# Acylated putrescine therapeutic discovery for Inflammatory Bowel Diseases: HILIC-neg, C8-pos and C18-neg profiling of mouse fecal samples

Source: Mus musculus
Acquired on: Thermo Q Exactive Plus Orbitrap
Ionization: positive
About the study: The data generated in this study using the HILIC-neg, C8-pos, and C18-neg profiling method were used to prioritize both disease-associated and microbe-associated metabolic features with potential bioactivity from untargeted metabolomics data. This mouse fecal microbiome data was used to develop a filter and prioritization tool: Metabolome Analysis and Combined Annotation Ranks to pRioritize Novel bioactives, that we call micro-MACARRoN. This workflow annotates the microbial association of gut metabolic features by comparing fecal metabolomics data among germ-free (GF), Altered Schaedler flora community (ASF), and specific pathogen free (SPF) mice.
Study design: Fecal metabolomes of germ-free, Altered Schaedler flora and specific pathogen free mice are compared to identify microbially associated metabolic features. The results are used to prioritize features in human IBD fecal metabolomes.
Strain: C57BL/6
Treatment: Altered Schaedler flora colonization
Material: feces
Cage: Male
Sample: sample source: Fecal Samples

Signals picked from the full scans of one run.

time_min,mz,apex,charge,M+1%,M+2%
7.55,611.448,5.1e5,1,22,-
7.55,427.379,4.0e5,1,25,-
7.55,926.689,8.5e5,1,62,15
7.55,567.421,7.1e5,-,-,-
7.55,449.375,6.6e5,1,35,-
7.55,542.156,5.3e5,-,-,-
7.55,531.149,3.8e5,-,-,-
7.55,592.421,3.3e5,-,-,-
7.55,395.368,2.7e5,1,42,-
7.55,823.928,2.5e5,-,-,-
7.56,653.454,6.0e5,1,48,-
7.56,600.943,4.8e5,2,37,-
7.56,702.856,4.2e5,-,-,-
7.57,568.428,1.3e6,-,-,-
7.57,591.418,8.0e5,-,-,-
7.57,530.898,3.9e5,-,-,-
7.57,809.252,3.8e5,3,111,-
7.58,701.853,1.1e6,3,127,-
7.58,794.912,5.8e5,3,72,-
7.59,626.536,5.3e5,1,47,-
7.59,795.580,2.9e5,-,-,-
7.59,658.978,2.5e5,-,-,-
7.59,601.194,2.5e5,-,-,-
7.59,600.692,7.0e5,-,-,-
7.60,631.491,1.1e6,1,40,9
7.60,589.435,5.1e5,-,-,-
7.60,590.187,2.6e5,-,-,-
7.60,794.577,4.5e5,-,-,-
7.60,519.892,2.7e5,-,-,-
7.60,1021.749,2.7e5,2,118,-
7.61,687.177,1.3e6,-,-,-
7.61,779.902,5.6e5,3,123,-
7.61,520.143,2.8e5,-,-,-
7.61,589.686,6.4e5,-,-,-
7.62,673.506,4.6e5,-,-,-
7.62,589.937,4.0e5,-,-,-
7.62,670.236,2.3e5,-,-,-
7.63,659.479,2.9e5,-,-,-
7.63,544.510,1.1e6,1,36,9
7.63,665.523,7.4e5,1,48,-
7.63,765.226,7.3e5,3,118,-
7.63,641.354,4.3e5,2,68,-
7.63,568.174,2.6e5,-,-,-
7.64,578.679,6.6e5,2,42,-
7.64,409.345,3.4e5,-,-,-
7.64,458.400,3.1e5,1,33,-
7.64,366.140,2.9e5,-,-,-
7.64,567.924,4.5e5,-,-,-
7.64,978.225,4.3e5,-,-,-
7.64,659.229,3.0e5,-,-,-
7.64,387.362,2.8e5,1,34,-
7.64,610.381,2.5e5,2,64,-
7.65,647.972,3.4e5,2,95,-
7.65,999.736,3.1e5,2,107,-
7.65,487.379,2.2e5,-,-,-
7.65,751.554,4.1e5,-,-,-
7.66,658.495,8.8e5,-,-,-
7.66,567.673,6.8e5,-,-,-
7.66,578.428,4.9e5,2,95,-
7.66,836.544,4.1e5,1,54,-
7.66,843.275,2.7e5,3,112,-
7.66,447.276,2.6e5,-,-,-
7.66,383.367,8.1e5,1,31,-
7.66,648.223,5.5e5,-,-,-
7.66,395.368,3.8e5,1,30,-
7.66,421.365,3.1e5,-,-,-
7.66,640.588,2.5e5,-,-,-
7.66,379.289,2.3e5,-,-,-
7.67,637.466,5.2e5,-,-,-
7.67,658.830,5.0e5,-,-,-
7.67,977.723,3.9e5,1,67,-
7.67,637.718,2.6e5,-,-,-
7.67,884.544,3.1e5,-,-,-
7.67,858.285,2.3e5,-,-,-
7.67,610.578,2.6e5,1,47,-
7.68,750.551,8.4e5,3,130,-
7.68,637.216,6.0e5,-,-,-
7.68,636.965,4.2e5,-,-,-
7.68,829.269,3.3e5,-,-,-
7.68,492.442,2.5e5,-,-,-
7.68,735.875,1.2e6,3,122,-
7.68,418.426,1.1e6,1,29,-
7.68,751.220,8.1e5,-,-,-
7.68,644.154,7.6e5,-,-,-
7.68,556.531,4.5e5,1,35,-
7.68,556.917,4.4e5,-,-,-
7.68,788.545,4.0e5,-,-,-
7.68,337.274,3.9e5,1,30,-
7.68,615.704,3.5e5,-,-,-
7.68,762.505,3.1e5,-,-,-
7.68,957.215,2.5e5,-,-,-
7.69,401.399,1.1e6,1,25,-
7.69,556.666,6.6e5,-,-,-
7.69,828.600,3.8e5,3,121,-
7.70,572.525,9.6e5,1,39,-
7.70,955.710,8.1e5,2,107,-
7.70,626.209,6.6e5,2,45,-
7.70,545.409,5.3e5,2,92,-
7.70,614.952,5.3e5,1,29,-
7.70,814.928,2.6e5,-,-,-
7.70,397.368,2.5e5,-,-,-
7.70,686.476,7.2e5,1,43,-
7.70,956.713,6.1e5,1,18,-
7.70,625.958,4.7e5,2,92,-
7.70,736.878,4.3e5,-,-,-
7.70,829.603,2.2e5,-,-,-
7.71,556.415,5.1e5,-,-,-
7.71,557.168,2.6e5,-,-,-
7.71,600.497,2.4e5,1,45,-
7.71,431.352,6.2e5,1,38,-
7.71,615.454,4.9e5,-,-,-
7.71,570.573,3.7e5,-,-,-
7.72,721.869,9.6e5,-,-,-
7.72,603.945,6.2e5,-,-,-
7.72,813.924,4.5e5,3,152,-
7.72,438.347,3.7e5,-,-,-
7.72,390.371,2.5e5,-,-,-
7.72,721.200,1.3e6,1,41,-
7.72,415.357,8.2e5,-,-,-
7.72,1081.700,7.4e5,1,57,22
7.72,1040.674,6.7e5,1,53,20
7.72,799.583,6.7e5,3,75,-
7.72,674.475,3.5e5,1,39,-
7.72,678.509,2.5e5,-,-,-
7.72,397.347,2.5e5,-,-,-
7.72,1073.285,2.5e5,-,-,-
7.72,579.518,2.4e5,-,-,-
7.73,750.713,7.0e5,-,-,-
7.73,615.203,6.7e5,-,-,-
7.73,545.659,6.3e5,2,36,-
7.73,443.410,3.7e5,-,-,-
7.73,785.577,3.1e5,-,-,-
7.73,673.740,2.8e5,-,-,-
7.73,447.383,3.5e5,1,42,-
7.74,847.731,5.7e5,1,64,26
7.74,523.396,3.4e5,-,-,-
7.74,772.695,2.4e5,1,62,-
7.74,534.653,6.3e5,-,-,-
7.74,437.366,4.6e5,-,-,-
7.74,751.716,3.3e5,-,-,-
7.75,707.193,1.1e6,-,-,-
7.75,604.196,7.8e5,2,45,-
7.75,604.447,7.4e5,-,-,-
7.75,648.443,7.0e5,1,41,-
7.75,451.334,5.7e5,1,39,-
7.75,707.528,5.5e5,-,-,-
7.75,714.552,2.3e5,-,-,-
7.75,655.482,2.2e5,-,-,-
7.75,542.515,4.7e5,1,34,-
7.75,534.402,4.4e5,2,82,-
7.75,800.252,3.4e5,-,-,-
7.75,1051.272,2.9e5,-,-,-
7.75,564.497,2.6e5,-,-,-
7.75,785.911,2.5e5,-,-,-
7.76,692.852,5.7e5,-,-,-
7.76,812.568,4.3e5,1,54,-
7.76,523.647,3.9e5,-,-,-
7.76,662.984,3.5e5,-,-,-
7.76,662.733,3.5e5,2,48,-
7.76,693.187,2.8e5,-,-,-
7.76,523.897,2.2e5,-,-,-
7.77,427.415,5.4e5,1,31,-
7.77,707.862,2.3e5,-,-,-
7.77,444.441,8.6e5,1,31,-
7.77,589.448,7.9e5,-,-,-
7.77,582.434,5.8e5,-,-,-
7.77,799.249,5.2e5,-,-,-
7.77,627.495,3.0e5,1,47,-
7.77,1007.747,2.8e5,-,-,-
7.77,641.221,2.8e5,-,-,-
7.77,1050.770,2.4e5,-,-,-
7.78,1028.757,3.3e5,2,101,-
7.78,692.518,1.0e6,-,-,-
7.78,784.574,6.2e5,3,145,-
7.78,592.939,6.0e5,2,86,-
7.78,582.685,3.4e5,-,-,-
7.78,507.403,2.3e5,-,-,-
7.79,593.190,8.4e5,2,38,-
7.79,581.932,6.3e5,-,-,-
7.79,651.977,3.7e5,-,-,-
7.79,590.450,3.4e5,-,-,-
7.79,724.549,1.3e6,1,44,-
7.79,769.898,8.0e5,3,138,-
7.79,678.177,5.4e5,-,-,-
7.80,582.183,7.6e5,-,-,-
7.80,571.427,5.8e5,-,-,-
7.81,651.726,4.8e5,-,-,-
7.81,1006.744,3.2e5,2,120,-
7.81,640.971,4.2e5,-,-,-
7.81,878.621,4.0e5,1,52,-
7.81,636.593,2.9e5,1,47,-
7.81,961.587,2.7e5,1,49,-
7.82,571.177,7.6e5,2,44,-
7.82,570.926,7.3e5,-,-,-
7.82,848.282,4.0e5,-,-,-
7.83,560.672,2.8e5,-,-,-
7.83,755.223,9.8e5,3,126,-
7.83,740.568,3.1e5,1,40,22
7.83,629.462,4.4e5,2,116,-
7.84,985.233,8.0e5,2,61,-
7.84,640.720,5.7e5,-,-,-
7.84,718.583,5.6e5,1,52,-
7.84,640.469,3.9e5,-,-,-
7.84,512.640,2.4e5,-,-,-
7.84,443.410,1.4e6,-,-,-
7.84,741.885,2.5e5,-,-,-
7.85,522.598,8.4e5,1,40,-
7.85,629.713,7.4e5,-,-,-
7.85,449.376,6.9e5,1,28,-
7.85,560.170,6.8e5,-,-,-
7.85,559.919,5.7e5,-,-,-
7.85,833.271,4.0e5,-,-,-
7.85,848.616,3.4e5,-,-,-
7.85,425.399,3.3e5,-,-,-
7.85,474.452,2.3e5,-,-,-
7.86,740.546,9.7e5,-,-,-
7.86,409.383,7.3e5,1,37,-
7.86,833.941,3.9e5,-,-,-
7.86,847.947,2.6e5,-,-,-
7.87,549.163,6.3e5,2,34,-
7.87,717.526,1.0e6,1,26,-
7.87,984.731,6.7e5,-,-,-
7.87,306.277,6.6e5,1,23,-
7.87,818.596,5.4e5,1,61,-
7.88,594.507,6.6e5,1,39,-
7.88,833.606,4.2e5,-,-,-
7.88,630.215,3.5e5,-,-,-
7.88,656.495,2.4e5,-,-,-
7.88,560.421,5.5e5,-,-,-
7.88,537.906,4.0e5,-,-,-
7.88,619.458,2.3e5,-,-,-
7.88,618.707,8.5e5,2,39,-
7.88,650.536,8.2e5,1,45,-
7.88,548.913,4.9e5,2,84,-
7.88,1080.293,2.5e5,-,-,-
7.88,834.275,2.5e5,-,-,-
7.89,738.505,6.1e5,1,44,-
7.89,538.157,5.3e5,-,-,-
7.89,423.360,4.2e5,1,44,-
7.89,741.549,4.1e5,-,-,-
7.89,702.525,3.5e5,1,29,-
7.89,727.210,2.4e5,-,-,-
7.89,726.540,1.1e6,-,-,-
7.89,581.455,1.0e6,-,-,-
7.89,607.449,6.5e5,2,99,-
7.89,818.931,6.0e5,3,99,-
7.89,804.924,3.9e5,-,-,-
7.89,608.202,3.3e5,-,-,-
7.89,597.195,3.2e5,-,-,-
7.89,688.250,3.1e5,2,65,-
7.89,652.552,2.4e5,-,-,-
7.90,712.491,8.8e5,1,52,-
7.90,722.591,7.8e5,-,-,-
7.90,803.921,6.0e5,3,137,-
7.90,723.503,3.2e5,1,33,-
7.90,617.514,2.8e5,-,-,-
7.90,607.700,9.1e5,-,-,-
7.90,618.456,7.1e5,2,97,-
7.90,706.599,5.2e5,1,47,-
7.90,677.243,3.7e5,-,-,-
7.90,538.520,3.6e5,1,42,-
7.90,698.512,3.2e5,2,47,-
7.90,701.607,2.7e5,1,51,-
7.90,485.360,2.5e5,-,-,-
7.90,427.394,2.4e5,-,-,-
7.91,572.526,7.9e5,1,42,-
7.91,401.378,4.8e5,1,36,-
7.91,596.945,7.0e5,-,-,-
7.91,538.408,3.3e5,-,-,-
7.92,454.374,3.3e5,-,-,-
7.92,1057.778,2.6e5,2,116,-
7.92,469.345,2.5e5,-,-,-
7.92,676.992,2.7e5,-,-,-
7.92,452.363,8.3e5,-,-,-
7.92,559.472,7.4e5,1,47,-
7.92,804.590,6.6e5,-,-,-
7.92,655.484,5.1e5,-,-,-
7.92,554.515,4.9e5,-,-,-
7.92,582.458,4.3e5,-,-,-
7.92,1083.717,2.6e5,1,68,-
7.92,523.472,2.6e5,-,-,-
7.93,453.370,1.0e6,-,-,-
7.93,666.237,5.3e5,-,-,-
7.93,481.383,4.5e5,1,30,-
7.93,665.986,3.7e5,2,110,-
7.93,1036.267,3.5e5,1,38,-
7.93,488.434,2.2e5,-,-,-
7.93,697.190,1.3e6,-,-,-
7.93,698.557,1.1e6,1,44,-
7.93,789.245,9.9e5,3,117,-
7.93,602.513,9.2e5,1,43,-
7.93,279.232,5.6e5,1,29,-
7.93,425.378,5.5e5,1,35,32
7.93,437.375,4.8e5,-,-,-
7.93,676.171,3.2e5,3,85,-
7.93,746.498,2.5e5,-,-,-
7.93,438.379,2.3e5,-,-,-
7.94,395.368,5.2e5,1,38,-
7.94,677.745,2.7e5,-,-,-
7.94,596.694,9.8e5,-,-,-
7.94,561.488,2.4e5,-,-,-
7.94,790.586,2.3e5,-,-,-
7.95,697.524,7.2e5,-,-,-
7.95,596.443,7.0e5,-,-,-
7.95,586.189,4.0e5,-,-,-
7.95,666.739,2.3e5,-,-,-
7.95,774.904,1.3e6,3,72,-
7.95,628.552,4.2e5,1,46,-
7.95,655.732,4.0e5,-,-,-
7.95,867.629,3.1e5,3,80,-
7.95,592.436,3.0e5,-,-,-
7.95,702.497,2.8e5,-,-,-
7.96,654.979,5.0e5,1,32,-
7.96,681.579,2.4e5,-,-,-
7.96,775.908,2.3e5,-,-,-
7.96,540.463,5.4e5,1,40,-
7.96,734.630,4.8e5,1,47,-
7.96,625.552,4.6e5,1,37,-
7.96,430.425,3.1e5,1,27,-
7.96,339.289,2.6e5,-,-,-
7.96,585.687,1.1e6,-,-,-
7.96,774.570,9.8e5,-,-,-
7.96,655.230,6.7e5,-,-,-
7.96,526.900,3.3e5,2,62,-
7.96,1035.765,2.7e5,-,-,-
7.96,447.360,2.6e5,1,35,-
7.96,867.295,2.4e5,1,66,-
7.96,548.504,2.4e5,-,-,-
7.97,574.931,7.1e5,-,-,-
7.97,585.436,6.9e5,2,109,-
7.97,1013.752,4.9e5,2,120,-
7.97,699.593,3.5e5,1,63,-
7.97,703.011,2.3e5,-,-,-
7.97,702.760,2.2e5,-,-,-
7.97,682.849,8.8e5,-,-,-
7.97,644.224,8.6e5,2,41,-
7.97,643.973,6.2e5,2,102,-
7.97,853.288,4.3e5,-,-,-
7.97,527.150,3.6e5,2,53,-
7.97,662.609,2.2e5,1,46,-
7.98,759.894,1.1e6,3,122,-
7.98,719.571,6.5e5,1,49,-
7.98,775.573,4.8e5,-,-,-
7.98,683.183,4.4e5,-,-,-
7.98,599.504,3.1e5,1,53,-
7.98,689.559,7.9e5,1,46,13
7.98,632.966,5.7e5,-,-,-
7.98,876.560,4.5e5,1,50,-
7.98,1014.755,4.0e5,-,-,-
7.99,663.492,1.1e6,-,-,-
7.99,411.362,8.6e5,1,35,-
7.99,574.430,6.4e5,-,-,-
8.00,574.680,8.4e5,2,44,-
8.00,560.504,7.3e5,1,35,-
8.00,636.497,6.7e5,1,43,-
8.00,633.468,6.2e5,-,-,-
8.00,760.898,5.6e5,-,-,-
8.00,852.619,2.8e5,3,124,-
8.00,658.537,7.5e5,1,42,-
8.00,838.612,4.0e5,-,-,-
8.00,475.379,2.4e5,-,-,-
8.00,838.278,5.5e5,1,19,-
8.00,564.175,2.7e5,-,-,-
8.01,633.217,8.6e5,2,41,-
8.01,582.486,4.3e5,1,39,-
8.01,516.394,2.4e5,-,-,-
8.02,745.219,1.2e6,3,124,-
8.02,563.423,6.3e5,2,80,-
8.02,622.712,4.4e5,-,-,-
8.02,837.943,3.8e5,1,57,-
8.02,516.144,2.9e5,-,-,-
8.02,563.674,8.1e5,-,-,-
8.02,621.960,7.5e5,2,91,-
8.02,742.538,6.1e5,1,45,-
8.02,558.537,3.3e5,-,-,-
8.02,515.893,2.4e5,-,-,-
8.02,761.232,2.3e5,-,-,-
8.03,808.927,8.3e5,1,20,-
8.03,552.667,6.7e5,-,-,-
8.03,552.415,5.8e5,-,-,-
8.03,823.268,5.1e5,1,56,-
8.03,691.753,3.0e5,2,56,-
8.03,786.573,2.3e5,1,49,-
8.03,823.937,4.9e5,-,-,-
8.03,743.677,2.5e5,-,-,-
8.04,886.976,2.4e5,-,-,-
8.04,823.603,6.9e5,-,-,-
8.04,680.747,3.4e5,2,56,-
8.05,622.211,8.4e5,-,-,-
8.05,665.656,5.5e5,1,45,-
8.05,887.311,2.4e5,-,-,-
8.06,809.262,6.5e5,-,-,-
8.06,669.741,4.8e5,-,-,-
8.06,553.169,2.5e5,-,-,-
8.06,611.204,9.5e5,2,40,-
8.06,610.953,7.4e5,2,96,-
8.06,552.918,4.5e5,-,-,-
8.06,669.490,3.7e5,1,34,-
8.06,542.162,2.9e5,-,-,-
8.07,793.917,7.6e5,-,-,-
